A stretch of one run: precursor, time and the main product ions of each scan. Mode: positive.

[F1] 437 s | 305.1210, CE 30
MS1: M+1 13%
Mass,norm. int. (%)
305.1209,100
188.9354,1

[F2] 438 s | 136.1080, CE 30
Mass,norm. int. (%)
72.0809,100
119.0529,15
70.0653,11
101.0420,7

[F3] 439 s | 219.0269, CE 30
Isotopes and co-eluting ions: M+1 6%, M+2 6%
Mass,norm. int. (%)
219.0267,100
141.0002,19
202.1086,6
72.0807,5
79.0982,4

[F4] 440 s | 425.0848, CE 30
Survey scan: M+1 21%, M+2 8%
Mass,norm. int. (%)
425.0851,100
213.4328,2

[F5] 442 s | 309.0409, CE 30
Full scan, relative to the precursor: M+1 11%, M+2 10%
Mass,norm. int. (%)
309.0407,100
220.0358,1
151.0098,1
187.9100,1

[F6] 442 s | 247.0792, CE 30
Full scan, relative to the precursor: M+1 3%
Mass,norm. int. (%)
247.0792,100
229.1274,1
202.1259,1

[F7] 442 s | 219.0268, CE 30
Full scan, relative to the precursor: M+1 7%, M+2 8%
Mass,norm. int. (%)
219.0266,100
216.4678,26
216.4468,12
171.6363,11
200.8790,8
67.3297,8
119.8758,8
75.1169,8

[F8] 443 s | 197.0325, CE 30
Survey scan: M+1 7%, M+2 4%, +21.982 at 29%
Mass,norm. int. (%)
197.1732,100
197.0671,2
197.0328,1
197.1296,1

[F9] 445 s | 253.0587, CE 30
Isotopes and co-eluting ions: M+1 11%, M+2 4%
Mass,norm. int. (%)
253.0586,100
214.9898,7
203.8883,1
239.7669,1

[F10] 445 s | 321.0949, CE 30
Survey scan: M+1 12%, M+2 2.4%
Mass,norm. int. (%)
321.0947,100
321.0424,10

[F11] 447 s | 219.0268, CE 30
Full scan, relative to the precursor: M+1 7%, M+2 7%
Mass,norm. int. (%)
219.0265,100
108.0892,15
115.0551,14
54.8955,13

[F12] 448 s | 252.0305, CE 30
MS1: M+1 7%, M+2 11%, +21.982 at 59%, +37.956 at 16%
Mass,norm. int. (%)
252.0304,100
217.8931,1
63.0049,1
63.0087,1

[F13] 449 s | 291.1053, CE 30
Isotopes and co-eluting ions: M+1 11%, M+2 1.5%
Mass,norm. int. (%)
291.1052,100
291.1660,3
291.0283,1
291.0440,1

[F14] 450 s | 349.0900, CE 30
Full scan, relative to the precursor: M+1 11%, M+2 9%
Mass,norm. int. (%)
349.0898,100

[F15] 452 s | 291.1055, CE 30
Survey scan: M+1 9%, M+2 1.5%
Mass,norm. int. (%)
291.1052,100
291.1659,1
291.0285,1

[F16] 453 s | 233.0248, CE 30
Mass,norm. int. (%)
74.0601,100
233.0220,79
86.0964,35
160.0224,32

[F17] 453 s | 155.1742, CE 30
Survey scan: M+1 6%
Mass,norm. int. (%)
155.1741,100
87.0442,36

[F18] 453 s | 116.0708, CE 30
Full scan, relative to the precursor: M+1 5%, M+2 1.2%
Mass,norm. int. (%)
70.0653,100
116.0707,27

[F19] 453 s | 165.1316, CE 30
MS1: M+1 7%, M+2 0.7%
Mass,norm. int. (%)
165.1315,100
103.0391,14
105.1104,4
85.0285,2
123.0439,1

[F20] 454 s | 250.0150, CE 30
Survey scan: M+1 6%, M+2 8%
Mass,norm. int. (%)
250.0149,100
146.9515,22
232.1179,2
216.7490,1

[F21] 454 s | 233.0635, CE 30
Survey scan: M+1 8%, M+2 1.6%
Mass,norm. int. (%)
233.0635,100
86.0964,1
160.0226,1

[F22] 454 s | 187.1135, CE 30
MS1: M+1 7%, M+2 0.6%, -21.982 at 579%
Mass,norm. int. (%)
125.0211,100
187.1135,38
143.0317,2

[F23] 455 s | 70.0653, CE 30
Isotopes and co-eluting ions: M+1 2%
Mass,norm. int. (%)
70.0653,100
68.0496,2

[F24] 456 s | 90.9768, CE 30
Mass,norm. int. (%)
65.8279,100
87.0047,96
73.0942,82

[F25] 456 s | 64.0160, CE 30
Mass,norm. int. (%)
60.3205,100
52.3207,83
60.2244,83

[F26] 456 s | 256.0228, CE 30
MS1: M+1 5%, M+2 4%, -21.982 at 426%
Mass,norm. int. (%)
152.9594,100
256.0226,10

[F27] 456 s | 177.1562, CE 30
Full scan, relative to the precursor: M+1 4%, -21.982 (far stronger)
Mass,norm. int. (%)
109.0261,100
177.1559,6
119.0082,3

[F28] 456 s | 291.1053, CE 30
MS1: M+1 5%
Mass,norm. int. (%)
291.1052,100
291.0273,1

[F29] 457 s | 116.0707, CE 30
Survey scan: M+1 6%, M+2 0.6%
Mass,norm. int. (%)
70.0653,100
116.0707,25

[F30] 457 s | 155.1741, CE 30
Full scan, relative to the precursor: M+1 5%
Mass,norm. int. (%)
155.1741,100
87.0442,36
69.1374,26

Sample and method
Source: Arabidopsis thaliana
Instrument: Thermo Q Exactive HF hybrid Orbitrap
Sample: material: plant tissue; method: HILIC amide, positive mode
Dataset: Arabidopsis Nit1 knockout metabolomics
